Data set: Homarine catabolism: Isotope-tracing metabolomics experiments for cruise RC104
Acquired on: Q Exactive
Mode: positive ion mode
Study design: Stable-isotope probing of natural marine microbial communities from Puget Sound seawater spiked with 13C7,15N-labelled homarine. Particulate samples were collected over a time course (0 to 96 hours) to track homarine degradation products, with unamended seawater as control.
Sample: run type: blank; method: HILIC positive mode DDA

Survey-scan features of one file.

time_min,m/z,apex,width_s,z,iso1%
12.67,128.1070,6.7e3,17,-,-
12.67,536.1647,5.7e3,10,-,-
12.70,102.5358,1.9e4,51,-,-
12.70,210.0582,8.5e3,55,-,-
12.70,312.0157,7.8e3,20,-,-
12.70,316.9952,6.3e3,10,-,-
12.70,115.0949,6.3e3,22,-,-
12.70,141.1133,6.0e3,33,-,-
12.72,161.9987,8.5e3,7,-,-
12.72,261.1430,7.6e3,17,-,-
12.72,98.9887,6.3e3,10,-,-
12.72,203.9555,5.2e3,14,-,-
12.74,294.9784,9.9e3,145,-,-
12.74,193.1334,9.0e3,33,-,-
12.74,206.9338,7.6e3,18,-,-
12.74,138.0661,6.8e3,14,-,-
12.74,273.9393,6.6e3,10,-,-
12.77,237.0006,1.6e4,186,-,-
12.77,184.0372,1.4e4,17,-,-
12.77,303.9586,1.3e4,185,-,-
12.77,163.5243,1.2e4,43,-,-
12.77,229.1989,8.4e3,10,-,-
12.77,225.9839,6.2e3,6,-,-
12.79,544.9372,1.1e4,19,-,-
12.79,300.9652,9.7e3,44,-,-
12.79,74.0328,8.4e3,75,-,-
12.79,88.1126,8.2e3,10,-,-
12.79,374.9616,8.2e3,66,-,-
12.79,354.9771,6.4e3,20,-,-
12.79,195.1227,6.3e3,19,-,-
12.79,289.9580,5.6e3,11,-,-
12.79,123.6858,5.3e3,21,-,-
12.82,74.5311,6.4e3,10,-,-
12.82,669.8645,6.4e3,16,-,-
12.82,241.0225,6.4e3,28,-,-
12.82,285.9882,6.2e3,11,-,-
12.82,145.9854,6.0e3,14,-,-
12.82,252.1439,5.9e3,14,-,-
12.82,243.2064,5.5e3,10,-,-
12.84,453.9736,1.8e4,187,-,-
12.84,344.9549,1.1e4,102,-,-
12.84,382.9579,8.5e3,19,-,-
12.84,414.9445,7.6e3,20,-,-
12.84,190.0496,7.3e3,26,-,-
12.84,192.0615,6.6e3,17,-,-
12.84,181.1626,6.0e3,14,-,-
12.84,138.9686,5.5e3,10,-,-
12.86,142.0479,1.5e4,27,-,-
12.86,346.9496,1.5e4,20,-,-
12.86,197.9718,1.2e4,115,-,-
12.86,319.1144,1.0e4,64,-,-
12.86,649.8810,9.2e3,33,-,-
12.86,182.0276,7.7e3,7,-,-
12.86,164.1054,7.1e3,70,-,-
12.86,110.0603,5.8e3,6,-,-
12.88,181.9941,8.6e3,11,-,-
12.88,470.9376,8.5e3,28,-,-
12.88,324.9675,6.6e3,17,-,-
12.88,327.9433,6.6e3,14,-,-
12.88,228.0189,6.0e3,24,-,-
12.91,147.0076,8.4e3,34,-,-
12.91,65.0267,5.8e3,20,-,-
12.93,123.3942,1.1e4,6,-,-
12.93,256.9753,1.0e4,101,-,-
12.93,164.0335,5.7e3,10,-,-
12.93,208.0735,5.6e3,23,-,-
12.96,158.1539,8.4e3,34,-,-
12.96,179.1622,7.3e3,51,-,-
12.96,169.0468,5.7e3,14,-,-
12.98,418.9514,1.2e4,94,-,-
12.98,240.9854,1.1e4,107,-,-
12.98,268.9768,8.6e3,104,-,-
12.98,160.0226,7.6e3,17,-,-
12.98,208.1695,7.6e3,21,-,-
12.98,200.0445,7.3e3,73,-,-
13.00,115.0601,2.0e4,14,-,-
13.00,524.8961,1.1e4,186,-,-
13.00,236.9530,1.1e4,8,-,-
13.00,226.1799,7.0e3,30,-,-
13.03,203.9555,9.8e3,7,-,-
13.03,134.0963,8.1e3,112,-,-
13.03,170.0267,7.1e3,10,-,-
13.03,226.0239,6.7e3,17,-,-
13.03,128.1433,6.4e3,15,-,-
13.03,289.9578,6.3e3,17,-,-
13.03,358.2008,5.3e3,14,-,-
13.03,145.0970,5.2e3,11,-,-
13.05,91.0546,1.3e4,111,-,-
13.05,165.0302,9.1e3,54,-,-
13.05,123.1123,9.0e3,11,-,-
13.05,224.9871,8.5e3,28,-,-
13.05,167.0126,8.4e3,36,-,-
13.05,559.9182,5.6e3,7,-,-
13.07,84.0579,2.1e4,81,-,-
13.07,329.9637,8.2e3,68,-,-
13.07,225.9838,7.5e3,19,-,-
13.07,122.9685,6.5e3,10,-,-
13.07,182.0277,6.0e3,9,-,-
13.07,217.1067,5.8e3,7,-,-
13.10,560.9147,7.3e3,13,-,-
